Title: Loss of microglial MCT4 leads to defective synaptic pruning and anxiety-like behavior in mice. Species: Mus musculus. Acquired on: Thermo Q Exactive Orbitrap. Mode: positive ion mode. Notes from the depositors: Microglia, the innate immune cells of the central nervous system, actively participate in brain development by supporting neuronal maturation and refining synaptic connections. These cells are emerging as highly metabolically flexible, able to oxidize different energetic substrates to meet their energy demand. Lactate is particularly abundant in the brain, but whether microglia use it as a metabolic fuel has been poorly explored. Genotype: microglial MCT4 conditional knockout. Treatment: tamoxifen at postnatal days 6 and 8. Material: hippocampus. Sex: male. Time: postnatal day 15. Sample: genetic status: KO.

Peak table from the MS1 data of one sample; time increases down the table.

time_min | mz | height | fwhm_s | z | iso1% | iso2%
2.95 | 228.196 | 6.0e4 | 2 | 1 | 13 | -
2.95 | 270.279 | 4.2e4 | 3 | 1 | 18 | -
2.95 | 244.191 | 3.7e4 | 3 | 1 | 12 | -
2.95 | 226.180 | 2.9e4 | 2 | - | - | -
2.95 | 209.154 | 1.2e4 | 3 | - | - | -
2.95 | 198.186 | 8.8e3 | 2 | - | - | -
2.95 | 173.133 | 7.3e3 | 2 | - | - | -
2.95 | 181.159 | 3.8e3 | 2 | - | - | -
2.95 | 311.306 | 2.7e3 | 3 | - | - | -
2.96 | 95.086 | 2.3e3 | 3 | - | - | -
2.97 | 144.982 | 6.0e5 | 5 | - | - | -
2.97 | 110.020 | 4.3e4 | 2 | - | - | -
2.97 | 90.977 | 1.4e4 | 7 | - | - | -
2.98 | 341.248 | 5.4e3 | 2 | - | - | -
2.98 | 290.269 | 2.7e3 | 8 | - | - | -
2.98 | 74.071 | 6.6e4 | 3 | - | - | -
2.98 | 152.022 | 8.8e3 | 3 | - | - | -
2.98 | 111.039 | 4.0e3 | 6 | - | - | -
3.00 | 110.020 | 5.4e4 | 3 | - | - | -
3.00 | 83.058 | 1.5e4 | 5 | - | - | -
3.00 | 274.274 | 1.2e4 | 14 | 1 | 22 | -
3.00 | 83.056 | 5.7e3 | 3 | - | - | -
3.00 | 464.317 | 3.6e3 | 3 | - | - | -
3.00 | 229.137 | 2.4e3 | 10 | - | - | -
3.01 | 256.264 | 4.2e3 | 4 | - | - | -
3.02 | 81.045 | 1.0e5 | 2 | - | - | -
3.02 | 140.082 | 5.5e4 | 3 | - | - | -
3.02 | 99.055 | 3.9e4 | 3 | - | - | -
3.02 | 100.063 | 3.7e4 | 3 | - | - | -
3.02 | 85.040 | 3.6e4 | 3 | - | - | -
3.02 | 95.060 | 1.7e4 | 2 | - | - | -
3.02 | 179.093 | 1.5e4 | 3 | - | - | -
3.02 | 71.061 | 1.4e4 | 2 | - | - | -
3.02 | 72.044 | 6.3e3 | 3 | - | - | -
3.02 | 94.053 | 4.0e3 | 4 | - | - | -
3.02 | 149.083 | 2.9e3 | 3 | - | - | -
3.03 | 284.295 | 4.7e4 | 2 | - | - | -
3.03 | 84.045 | 2.9e4 | 6 | - | - | -
3.03 | 270.279 | 7.8e3 | 3 | - | - | -
3.03 | 89.617 | 4.1e3 | 3 | - | - | -
3.03 | 224.989 | 2.9e3 | 4 | - | - | -
3.03 | 366.374 | 1.6e5 | 3 | 1 | 25 | 3
3.03 | 103.955 | 3.0e4 | 2 | - | - | -
3.03 | 338.342 | 1.9e4 | 3 | 1 | 31 | -
3.03 | 274.873 | 1.7e4 | 3 | - | - | -
3.03 | 772.528 | 1.3e4 | 4 | 1 | 43 | -
3.03 | 770.562 | 8.7e3 | 3 | - | - | -
3.03 | 258.900 | 8.7e3 | 3 | - | - | -
3.03 | 206.886 | 7.7e3 | 2 | - | - | -
3.03 | 144.976 | 7.6e3 | 7 | - | - | -
3.03 | 754.539 | 7.1e3 | 3 | - | - | -
3.03 | 359.241 | 6.8e3 | 3 | - | - | -
3.03 | 242.926 | 6.6e3 | 3 | - | - | -
3.03 | 184.074 | 5.4e3 | 14 | - | - | -
3.03 | 732.610 | 5.3e3 | 2 | - | - | -
3.03 | 217.105 | 4.9e3 | 2 | - | - | -
3.03 | 742.531 | 4.8e3 | 9 | - | - | -
3.03 | 81.617 | 4.2e3 | 3 | - | - | -
3.03 | 81.988 | 3.7e3 | 11 | - | - | -
3.03 | 87.398 | 3.6e3 | 3 | - | - | -
3.03 | 426.823 | 3.2e3 | 3 | - | - | -
3.03 | 84.731 | 3.2e3 | 2 | - | - | -
3.03 | 406.330 | 3.1e3 | 2 | - | - | -
3.03 | 86.059 | 3.1e3 | 5 | - | - | -
3.03 | 442.796 | 2.9e3 | 3 | - | - | -
3.03 | 87.836 | 2.8e3 | 14 | - | - | -
3.03 | 83.280 | 2.5e3 | 8 | - | - | -
3.03 | 112.051 | 2.4e3 | 3 | - | - | -
3.04 | 798.542 | 2.7e4 | 2 | 1 | 42 | 18
3.04 | 384.348 | 2.3e4 | 3 | 1 | 31 | 4
3.04 | 296.295 | 2.0e4 | 2 | - | - | -
3.04 | 844.526 | 8.9e3 | 2 | 1 | 50 | 26
3.04 | 848.557 | 7.7e3 | 3 | - | - | -
3.04 | 328.321 | 7.2e3 | 3 | - | - | -
3.04 | 375.215 | 6.9e3 | 3 | - | - | -
3.04 | 156.043 | 4.1e3 | 3 | - | - | -
3.04 | 825.560 | 2.4e3 | 5 | - | - | -
3.05 | 342.337 | 5.6e3 | 3 | - | - | -
3.05 | 138.058 | 3.7e3 | 8 | - | - | -
3.07 | 84.057 | 1.7e4 | 4 | - | - | -
3.08 | 76.039 | 2.3e4 | 8 | - | - | -
3.08 | 628.196 | 1.1e4 | 2 | - | - | -
3.08 | 81.617 | 2.9e3 | 2 | - | - | -
3.09 | 110.020 | 5.9e4 | 11 | - | - | -
3.09 | 799.545 | 1.1e4 | 6 | - | - | -
3.09 | 90.065 | 6.7e3 | 5 | - | - | -
3.09 | 310.311 | 5.9e3 | 3 | - | - | -
3.09 | 101.067 | 5.4e3 | 4 | - | - | -
3.09 | 100.076 | 5.0e3 | 6 | - | - | -
3.09 | 102.068 | 4.8e3 | 11 | - | - | -
3.09 | 407.756 | 3.9e3 | 8 | 2 | 82 | -
3.09 | 101.074 | 3.6e3 | 9 | - | - | -
3.09 | 170.097 | 4.3e5 | 30 | 1 | 12 | -
3.09 | 69.045 | 1.3e5 | 3 | - | - | -
3.09 | 153.139 | 1.2e5 | 23 | - | - | -
3.09 | 774.544 | 6.6e4 | 14 | 1 | 46 | -
3.09 | 84.045 | 5.8e4 | 6 | - | - | -
3.09 | 86.097 | 2.7e4 | 7 | - | - | -
3.09 | 522.356 | 2.6e4 | 14 | 1 | 34 | -
3.09 | 74.097 | 2.5e4 | 16 | - | - | -
